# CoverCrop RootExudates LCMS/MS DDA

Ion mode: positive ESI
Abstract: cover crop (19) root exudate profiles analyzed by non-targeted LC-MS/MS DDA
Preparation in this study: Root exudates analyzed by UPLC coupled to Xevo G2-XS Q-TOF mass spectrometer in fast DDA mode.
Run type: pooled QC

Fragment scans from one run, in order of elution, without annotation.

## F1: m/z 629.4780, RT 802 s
111.107:100 115.080:80 133.079:78 157.126:78 197.156:58 280.101:56 546.386:62 570.508:90 589.476:60 594.536:84

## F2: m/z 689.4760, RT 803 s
101.062:79 283.263:52 345.189:42 410.299:36 601.503:32 629.545:45 630.486:33 630.514:30 671.571:40 689.482:100

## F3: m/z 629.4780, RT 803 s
301.307:21 347.219:18 429.289:13 487.316:19 567.461:21 569.466:47 571.502:25 585.495:17 611.532:13 629.475:100

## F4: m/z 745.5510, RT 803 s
321.658:18 346.868:17 348.274:21 409.251:19 509.341:29 526.431:18 528.296:28 547.337:23 683.566:20 745.542:100

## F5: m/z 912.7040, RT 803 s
141.090:29 227.193:79 227.211:100 295.106:28 453.293:52 481.442:28 533.501:34 741.387:30 822.733:45 895.689:47

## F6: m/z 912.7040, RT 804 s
130.046:2 227.202:14 291.129:2 404.308:3 467.360:2 486.339:3 842.700:3 866.637:2 904.561:2 912.699:100

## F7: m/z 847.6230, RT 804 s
59.049:8 203.164:24 348.771:19 411.371:11 576.505:9 688.411:8 819.532:10 829.676:14 830.645:22 847.618:100

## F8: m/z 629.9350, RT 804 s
99.077:26 121.103:38 144.075:24 151.158:41 157.123:100 175.098:21 215.169:33 403.367:30 457.325:25 570.509:39

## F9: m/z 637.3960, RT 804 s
122.109:61 139.115:54 175.151:65 191.188:85 289.201:70 311.308:56 327.337:93 479.375:63 487.491:100 539.199:54

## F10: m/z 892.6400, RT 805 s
191.174:26 296.158:26 341.276:33 387.317:25 415.055:34 416.373:100 447.389:47 513.592:31 608.495:26 813.617:34

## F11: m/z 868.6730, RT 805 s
161.108:10 227.201:17 366.347:5 387.236:5 393.193:4 407.305:6 584.341:6 684.468:4 793.665:7 868.679:100

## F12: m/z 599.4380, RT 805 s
111.045:5 129.053:10 133.090:9 177.106:5 201.110:8 263.063:5 327.256:100 481.271:7 559.484:8 599.441:17

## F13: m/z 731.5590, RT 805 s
149.138:100 292.074:36 366.187:32 474.283:43 499.492:31 520.423:34 547.327:39 647.325:42 667.540:34 715.589:34

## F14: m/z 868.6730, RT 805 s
227.198:9 227.210:6 227.242:2 228.204:3 411.224:5 475.436:2 593.466:2 683.453:2 852.111:3 868.674:100

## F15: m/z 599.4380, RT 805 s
181.167:22 254.297:19 327.254:100 327.270:24 328.253:22 328.264:14 432.232:21 558.463:16 559.290:14 599.433:17

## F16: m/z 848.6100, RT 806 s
141.095:6 155.104:5 175.131:8 235.121:6 236.152:5 489.381:5 591.442:6 635.730:7 752.417:5 848.609:100

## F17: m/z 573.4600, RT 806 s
83.088:47 95.085:44 123.088:100 177.167:51 251.169:46 261.218:56 301.206:51 463.343:53 485.447:49 557.407:58

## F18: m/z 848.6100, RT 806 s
175.126:5 252.168:4 310.170:4 419.414:4 423.272:4 521.370:4 591.871:4 677.481:5 730.549:4 848.604:100

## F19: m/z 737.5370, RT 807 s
101.065:83 170.057:39 185.150:49 224.177:58 383.328:100 423.356:40 462.374:42 626.522:49 637.612:44 657.574:60

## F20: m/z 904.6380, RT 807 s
83.082:39 121.066:100 174.006:72 233.189:48 237.186:83 317.173:41 567.172:39 577.406:57 649.216:39 733.527:44

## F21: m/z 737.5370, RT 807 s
117.089:96 333.254:82 381.366:71 417.169:100 605.506:76 631.559:96 645.531:82 659.514:76 663.532:73 720.598:71

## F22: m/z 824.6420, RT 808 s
227.199:10 227.214:4 237.231:5 244.790:5 559.473:3 565.496:4 581.509:3 629.452:3 637.178:3 824.645:100

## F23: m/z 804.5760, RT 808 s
209.086:24 224.164:10 237.120:15 260.187:10 345.285:11 387.269:11 443.395:12 446.223:12 532.488:16 804.566:100

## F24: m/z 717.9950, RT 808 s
166.100:100 195.147:68 209.097:37 217.151:39 221.009:39 236.145:36 254.159:89 389.306:32 404.323:28 571.534:46

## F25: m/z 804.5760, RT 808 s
113.058:3 276.231:3 307.155:6 332.185:3 386.252:3 577.406:4 587.462:3 600.460:3 629.052:3 804.578:100

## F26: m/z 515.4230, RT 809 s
79.057:77 109.104:77 125.062:84 145.082:100 149.094:77 167.066:90 306.911:87 309.261:97 457.390:74 487.460:81

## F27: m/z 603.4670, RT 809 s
121.105:52 139.100:46 224.129:67 229.194:54 452.298:52 461.449:100 504.437:48 529.458:85 543.486:48 585.537:50

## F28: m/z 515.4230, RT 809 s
107.083:50 116.054:55 123.122:100 137.101:50 167.052:52 255.244:59 273.125:66 319.147:84 371.338:66 397.154:52

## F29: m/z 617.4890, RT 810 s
113.103:12 327.257:35 457.406:12 476.137:20 489.387:16 555.519:15 557.373:13 573.520:17 599.506:19 617.483:100

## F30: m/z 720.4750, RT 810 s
113.050:2 251.196:2 381.011:2 505.339:2 657.487:2 659.564:3 661.596:2 680.944:3 707.166:2 720.480:100

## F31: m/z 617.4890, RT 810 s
81.030:15 179.068:18 328.259:26 391.325:17 503.456:19 555.512:40 555.541:23 556.535:19 559.522:18 617.497:100

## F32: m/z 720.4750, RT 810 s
97.103:67 109.109:92 181.158:67 210.080:100 229.142:69 236.213:92 490.400:89 504.443:75 675.487:72 679.437:69

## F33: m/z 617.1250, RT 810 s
117.091:5 151.146:9 222.147:7 229.160:5 233.238:6 279.232:12 281.143:7 327.255:9 457.415:7 617.121:100

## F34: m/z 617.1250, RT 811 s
225.062:53 359.070:47 400.267:65 449.742:50 504.464:55 517.469:55 553.453:65 555.497:70 577.029:100 599.535:73

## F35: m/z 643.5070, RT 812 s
133.090:22 157.106:41 174.058:31 220.134:18 232.193:22 253.200:16 280.199:23 405.405:16 559.528:17 643.515:100

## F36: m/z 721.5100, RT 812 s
138.032:52 161.106:100 181.133:95 303.204:52 473.365:48 500.541:90 520.399:49 625.546:49 686.424:63 702.557:68

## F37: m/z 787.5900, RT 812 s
88.025:68 347.259:48 391.195:47 460.388:100 486.257:45 543.678:47 685.598:74 753.650:44 761.312:55 773.646:55

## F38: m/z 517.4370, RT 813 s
123.081:25 137.129:24 147.069:25 151.082:83 234.214:43 390.342:27 454.308:58 459.427:68 475.407:47 517.435:100

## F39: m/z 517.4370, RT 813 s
105.002:28 206.155:25 259.111:31 280.168:22 326.987:28 374.307:23 401.380:21 427.984:36 459.425:100 489.380:22

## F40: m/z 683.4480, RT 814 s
125.128:75 135.128:100 139.114:73 167.150:85 234.160:65 317.219:63 488.953:88 620.533:93 643.521:70 667.470:85

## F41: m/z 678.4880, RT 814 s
115.079:11 157.135:11 236.144:19 383.235:10 443.252:8 487.404:9 587.547:7 598.567:13 617.545:12 678.484:100

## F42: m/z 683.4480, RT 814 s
99.079:38 167.153:100 210.116:43 341.143:40 342.024:46 399.193:44 415.298:41 421.425:59 432.438:49 582.987:44

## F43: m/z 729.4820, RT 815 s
111.118:10 115.074:7 251.126:8 529.381:8 596.866:7 620.612:6 647.487:7 647.973:7 703.478:16 729.487:100

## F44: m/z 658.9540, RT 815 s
119.089:45 133.094:54 179.068:45 206.139:78 215.099:60 309.169:49 309.300:66 377.000:45 538.174:58 599.518:100

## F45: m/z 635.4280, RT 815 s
147.073:9 153.099:8 281.045:7 458.449:7 498.387:19 571.575:11 573.533:15 574.530:7 599.555:11 635.424:100

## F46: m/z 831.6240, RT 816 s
177.122:56 281.058:71 308.239:67 355.063:64 355.080:54 429.079:66 429.100:100 503.100:62 772.577:57 790.338:90

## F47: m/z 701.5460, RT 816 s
100.109:10 266.080:11 277.190:20 295.211:12 350.334:15 429.095:19 504.432:15 537.477:11 643.504:18 701.548:100

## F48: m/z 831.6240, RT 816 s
117.094:45 221.076:20 221.091:22 281.055:32 349.261:45 355.072:100 409.305:32 553.390:35 554.399:23 617.562:58

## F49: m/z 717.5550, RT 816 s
239.156:42 250.180:52 303.269:56 474.458:100 518.324:45 554.458:44 568.455:69 658.540:70 672.438:48 672.704:62

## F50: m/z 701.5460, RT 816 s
109.096:30 177.111:73 177.161:35 285.707:28 407.288:35 522.560:27 529.467:31 614.548:37 641.540:26 701.539:100

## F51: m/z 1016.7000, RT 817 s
327.234:13 327.247:21 327.259:27 527.364:40 528.357:19 584.369:12 727.460:41 728.465:15 728.480:27 1016.703:100

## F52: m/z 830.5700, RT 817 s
127.073:9 253.116:11 355.065:12 533.424:9 553.385:13 627.311:9 677.295:9 729.303:9 804.208:13 830.565:100

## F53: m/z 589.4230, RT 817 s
97.109:95 109.102:57 142.960:65 175.159:52 206.123:51 233.206:54 255.224:100 408.368:57 527.474:55 529.484:48

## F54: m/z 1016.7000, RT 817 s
327.254:100 328.258:22 527.360:31 601.330:11 727.460:38 727.488:13 728.472:14 831.726:13 856.484:9 1016.685:87

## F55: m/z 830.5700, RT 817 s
277.194:8 355.080:10 375.288:6 472.397:7 553.293:7 596.208:7 743.597:7 790.520:8 801.641:7 830.563:100

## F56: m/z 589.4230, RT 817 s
123.122:9 129.057:9 165.127:7 205.190:8 289.141:7 291.213:7 301.271:14 379.309:11 418.114:11 589.427:100

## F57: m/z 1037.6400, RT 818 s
539.274:5 550.619:4 611.382:4 641.413:5 711.534:4 737.503:4 941.634:4 1019.379:4 1029.679:7 1037.625:100

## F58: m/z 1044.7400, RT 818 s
229.156:5 403.226:4 727.467:3 741.685:5 789.589:3 838.241:4 874.956:3 1000.738:5 1028.021:3 1044.727:100

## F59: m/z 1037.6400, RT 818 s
107.087:9 265.142:13 355.066:10 429.100:11 430.071:12 455.310:9 669.023:9 689.446:10 1002.758:11 1037.648:100

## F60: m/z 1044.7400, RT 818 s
196.122:46 327.261:100 559.458:56 567.388:50 686.518:50 728.444:50 869.484:48 871.688:66 975.059:56 999.668:48

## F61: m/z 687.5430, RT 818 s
69.040:47 154.137:32 316.207:49 503.306:34 570.458:34 573.500:33 627.515:34 627.549:71 646.477:100 652.555:60

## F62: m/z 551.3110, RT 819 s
82.070:17 221.130:12 226.166:9 383.141:10 383.153:31 427.337:28 439.209:100 440.204:35 495.288:17 506.522:18

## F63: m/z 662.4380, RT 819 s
121.103:24 440.787:33 507.496:35 532.439:23 551.338:32 601.526:51 607.404:59 618.331:27 636.867:23 662.430:100

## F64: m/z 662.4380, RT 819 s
95.088:26 284.268:28 294.167:64 352.096:25 389.232:72 402.323:33 413.896:35 551.319:100 565.485:25 588.283:36

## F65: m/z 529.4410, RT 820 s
97.102:65 129.019:59 135.085:100 172.124:49 199.095:47 226.189:47 275.167:51 360.307:51 386.152:80 394.477:55

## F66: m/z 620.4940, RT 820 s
89.062:7 119.078:6 217.192:10 227.197:100 227.214:60 228.201:7 435.259:10 459.426:11 462.147:8 487.408:7

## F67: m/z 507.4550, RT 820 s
95.086:9 119.085:6 125.103:7 191.194:14 305.287:6 427.342:100 428.326:10 428.346:44 480.252:7 490.474:14

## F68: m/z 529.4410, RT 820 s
119.019:41 136.087:42 151.116:44 295.176:100 346.776:39 403.361:54 420.190:47 429.668:49 441.416:53 443.412:37

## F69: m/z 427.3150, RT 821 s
71.093:69 139.124:89 177.121:35 182.124:21 185.121:48 192.077:19 219.177:56 230.124:53 253.149:22 387.374:100

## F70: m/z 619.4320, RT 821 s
230.155:7 305.152:7 354.971:5 392.197:4 501.728:5 537.927:4 557.488:5 574.558:4 578.086:4 619.436:100

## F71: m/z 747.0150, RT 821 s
101.060:69 109.079:50 118.006:100 133.086:50 215.141:50 283.052:69 598.530:48 629.525:56 656.591:85 728.847:56

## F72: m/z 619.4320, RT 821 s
115.048:77 155.109:69 189.167:48 195.139:56 227.194:88 475.365:52 497.343:58 578.435:50 582.573:81 601.533:100

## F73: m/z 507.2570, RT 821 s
69.070:5 155.152:4 267.085:6 351.379:6 427.345:100 428.344:19 443.422:5 489.470:15 489.483:9 507.250:8

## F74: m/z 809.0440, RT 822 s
329.189:8 334.212:10 355.164:11 507.432:16 575.478:11 653.582:12 671.573:9 747.622:10 756.502:8 809.053:100

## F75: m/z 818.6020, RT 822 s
113.094:7 319.256:7 465.484:7 535.369:7 583.549:9 649.531:11 674.511:9 756.629:10 801.652:15 818.609:100

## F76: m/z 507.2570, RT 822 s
95.091:6 109.104:7 123.122:16 135.086:6 219.180:7 331.313:8 427.339:100 428.346:15 459.821:9 489.466:20

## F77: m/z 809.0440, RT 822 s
149.098:11 235.241:8 293.241:24 373.252:10 430.245:7 572.532:11 610.577:9 679.534:8 731.515:8 809.050:100

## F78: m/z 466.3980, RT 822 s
83.085:5 114.056:100 114.064:37 119.084:8 123.081:5 161.143:10 174.061:8 196.134:56 197.149:13 450.211:5

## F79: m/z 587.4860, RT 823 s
105.078:68 110.070:64 133.096:57 155.101:100 159.140:55 261.185:61 529.463:86 541.456:77 543.475:64 552.523:75

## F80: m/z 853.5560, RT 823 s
314.201:9 399.282:12 399.299:10 427.285:10 612.423:21 740.471:16 741.461:8 825.563:100 826.567:53 853.558:20

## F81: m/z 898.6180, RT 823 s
427.287:10 541.366:6 740.484:14 808.539:7 825.561:98 826.547:13 826.580:13 853.553:100 854.563:64 898.621:28

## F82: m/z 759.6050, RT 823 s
223.130:100 343.015:41 423.359:39 473.368:44 518.480:67 639.488:39 699.534:45 699.600:68 715.473:45 741.621:41

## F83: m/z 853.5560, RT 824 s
399.283:34 427.279:30 612.427:52 613.440:14 640.427:47 807.568:20 825.550:100 825.587:76 826.553:35 826.589:23

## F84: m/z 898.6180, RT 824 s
399.286:4 427.276:5 737.505:6 825.558:74 826.553:25 826.589:17 853.552:100 854.552:55 855.562:6 898.612:26

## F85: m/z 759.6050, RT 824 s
157.103:66 180.067:43 207.037:38 322.078:41 453.251:38 485.320:37 532.439:100 669.563:75 675.598:49 742.113:44

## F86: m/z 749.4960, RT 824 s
251.175:5 283.204:3 302.200:4 319.204:4 391.318:3 412.146:4 489.464:3 704.607:5 705.582:5 749.505:100

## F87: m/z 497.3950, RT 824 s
64.978:45 89.061:100 150.140:64 177.108:77 191.124:45 279.152:45 439.336:53 443.185:47 448.725:79 480.420:39

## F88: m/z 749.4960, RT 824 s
101.070:53 313.284:51 419.404:51 471.436:51 476.720:73 509.343:84 563.430:100 632.258:53 672.543:57 706.554:59

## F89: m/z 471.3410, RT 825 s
177.092:79 180.995:68 207.103:79 273.190:68 303.129:68 315.160:71 360.135:71 400.221:100 414.088:68 429.342:64

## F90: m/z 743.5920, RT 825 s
101.058:88 165.096:67 192.154:60 193.194:57 285.256:55 311.312:83 433.370:57 606.561:100 632.593:55 661.586:79

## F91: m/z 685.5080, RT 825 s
155.179:36 179.184:36 230.181:31 355.062:35 389.259:33 431.292:46 584.553:25 623.463:28 658.481:28 685.498:100

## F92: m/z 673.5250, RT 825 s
95.087:51 110.109:100 171.103:44 177.116:72 383.325:46 384.237:42 405.405:42 613.534:47 627.572:46 655.571:61

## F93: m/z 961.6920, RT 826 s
445.415:2 650.609:2 673.555:2 676.504:2 715.001:1 836.090:3 873.728:1 893.869:1 903.078:2 961.681:100

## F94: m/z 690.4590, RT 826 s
97.067:94 191.177:69 217.197:72 267.228:69 365.274:100 389.235:83 406.363:69 467.252:69 588.473:72 612.548:69

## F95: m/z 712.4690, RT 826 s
181.163:54 341.272:48 454.354:41 515.391:49 543.435:79 631.615:80 635.545:71 649.605:100 666.574:49 671.469:59

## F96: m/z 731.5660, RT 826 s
101.103:32 133.083:19 137.055:28 197.080:19 255.158:16 517.877:16 527.480:29 532.410:34 697.899:16 731.558:100

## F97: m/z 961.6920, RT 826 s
82.078:3 94.016:5 157.098:3 223.165:6 578.538:5 634.474:4 732.021:8 810.676:4 861.614:3 961.692:100

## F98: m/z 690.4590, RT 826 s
218.116:2 347.303:2 455.293:3 564.428:3 569.500:2 595.166:3 607.464:5 662.437:3 672.566:3 690.469:100

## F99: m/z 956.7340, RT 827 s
210.160:4 227.202:9 251.181:9 357.062:4 391.434:13 541.387:6 744.593:5 893.611:6 939.708:5 956.735:100

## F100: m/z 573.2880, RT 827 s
137.130:83 150.108:100 243.181:61 251.167:51 302.131:46 319.306:49 336.215:46 417.369:75 443.406:80 499.317:58
